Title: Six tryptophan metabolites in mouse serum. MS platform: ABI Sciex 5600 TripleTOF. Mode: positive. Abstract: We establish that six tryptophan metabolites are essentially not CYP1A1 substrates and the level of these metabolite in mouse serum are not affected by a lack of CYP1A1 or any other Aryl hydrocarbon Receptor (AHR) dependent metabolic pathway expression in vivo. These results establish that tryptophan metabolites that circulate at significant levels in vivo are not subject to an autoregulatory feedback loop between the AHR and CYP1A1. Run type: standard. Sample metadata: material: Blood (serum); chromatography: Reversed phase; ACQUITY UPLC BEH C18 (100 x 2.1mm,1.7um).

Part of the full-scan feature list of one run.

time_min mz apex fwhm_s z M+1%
12.87 781.053 4.4e2 31 - -
12.87 319.223 2.7e2 21 - -
12.91 862.510 1.4e3 40 - -
12.91 838.510 1.1e3 33 1 59
12.91 327.217 6.1e2 31 - -
12.91 329.159 3.6e2 43 - -
12.91 311.222 3.3e2 36 - -
12.95 775.558 7.8e2 17 - -
12.95 437.263 6.8e2 14 - -
12.95 305.175 6.6e2 17 - -
12.95 409.250 5.3e2 24 - -
12.95 704.414 3.9e2 21 - -
12.99 370.233 6.1e2 19 - -
12.99 359.204 5.5e2 81 - -
13.03 866.582 7.2e2 12 - -
13.03 266.173 6.2e2 38 - -
13.03 413.264 6.0e2 62 - -
13.03 480.336 5.7e2 29 - -
13.03 467.325 5.1e2 31 - -
13.03 307.189 5.0e2 48 - -
13.03 754.535 4.1e2 33 - -
13.07 865.523 1.1e3 33 - -
13.07 590.320 9.7e2 45 - -
13.07 841.579 8.5e2 12 - -
13.07 764.435 7.4e2 19 - -
13.07 393.230 6.1e2 29 - -
13.07 423.770 4.1e2 17 - -
13.07 841.511 3.3e2 17 - -
13.07 90.507 3.2e2 62 - -
13.11 875.573 6.8e2 26 - -
13.11 549.276 5.6e2 31 - -
13.11 705.553 5.3e2 33 - -
13.11 193.158 4.3e2 12 - -
13.11 138.978 3.7e2 55 - -
13.15 570.352 1.0e3 14 - -
13.15 850.559 1.0e3 26 - -
13.15 794.057 9.1e2 43 - -
13.15 798.530 8.2e2 17 - -
13.15 769.558 7.9e2 31 - -
13.15 904.551 7.9e2 19 - -
13.15 84.994 4.1e2 43 - -
13.15 128.960 3.2e2 36 - -
13.19 412.272 1.1e3 50 - -
13.19 765.530 9.2e2 40 - -
13.19 421.752 8.5e2 26 - -
13.19 429.373 6.8e2 40 - -
13.19 285.131 6.6e2 14 - -
13.19 858.489 4.7e2 24 - -
13.23 566.323 1.3e3 31 - -
13.23 781.065 9.3e2 19 - -
13.23 309.205 8.6e2 59 - -
13.23 827.542 6.2e2 33 - -
13.23 608.392 5.6e2 14 - -
13.23 184.986 4.9e2 40 - -
13.23 638.395 4.1e2 14 - -
13.27 726.417 1.3e3 14 - -
13.27 874.553 1.2e3 26 - -
13.27 780.070 1.0e3 31 - -
13.27 866.524 1.0e3 50 - -
13.27 889.539 9.4e2 21 - -
13.27 871.560 9.3e2 17 - -
13.27 780.431 8.7e2 36 - -
13.27 281.249 5.6e2 21 - -
13.27 108.080 5.4e2 78 - -
13.27 186.222 5.0e2 33 - -
13.31 824.573 1.1e3 17 - -
13.31 408.749 9.2e2 33 - -
13.31 881.483 8.6e2 19 - -
13.31 840.503 7.8e2 21 - -
13.35 796.580 1.1e3 14 - -
13.35 744.443 1.1e3 10 - -
13.35 757.150 1.0e3 26 - -
13.35 739.507 1.0e3 14 - -
13.35 800.540 7.6e2 26 - -
13.35 798.030 7.4e2 12 - -
13.39 806.056 1.2e3 24 - -
13.39 793.051 1.2e3 74 - -
13.39 842.527 9.4e2 33 - -
13.39 821.535 9.3e2 17 - -
13.39 905.487 9.2e2 10 - -
13.43 782.056 1.4e3 19 - -
13.43 570.357 1.3e3 24 - -
13.43 876.520 1.2e3 21 - -
13.43 337.235 1.1e3 88 - -
13.43 799.029 9.3e2 38 - -
13.43 825.565 8.1e2 17 - -
13.43 803.048 7.7e2 19 - -
13.43 407.248 7.1e2 48 - -
13.46 938.548 1.2e3 17 - -
13.46 724.530 1.0e3 38 - -
13.46 363.163 8.8e2 36 - -
13.46 795.066 8.6e2 36 - -
13.46 730.431 8.0e2 17 - -
13.50 518.323 1.4e3 64 - -
13.50 403.778 1.3e3 33 - -
13.50 930.566 1.2e3 14 - -
13.50 801.536 9.9e2 17 - -
13.50 948.507 9.9e2 12 - -
13.50 505.346 8.8e2 45 - -
13.50 732.476 8.2e2 14 - -
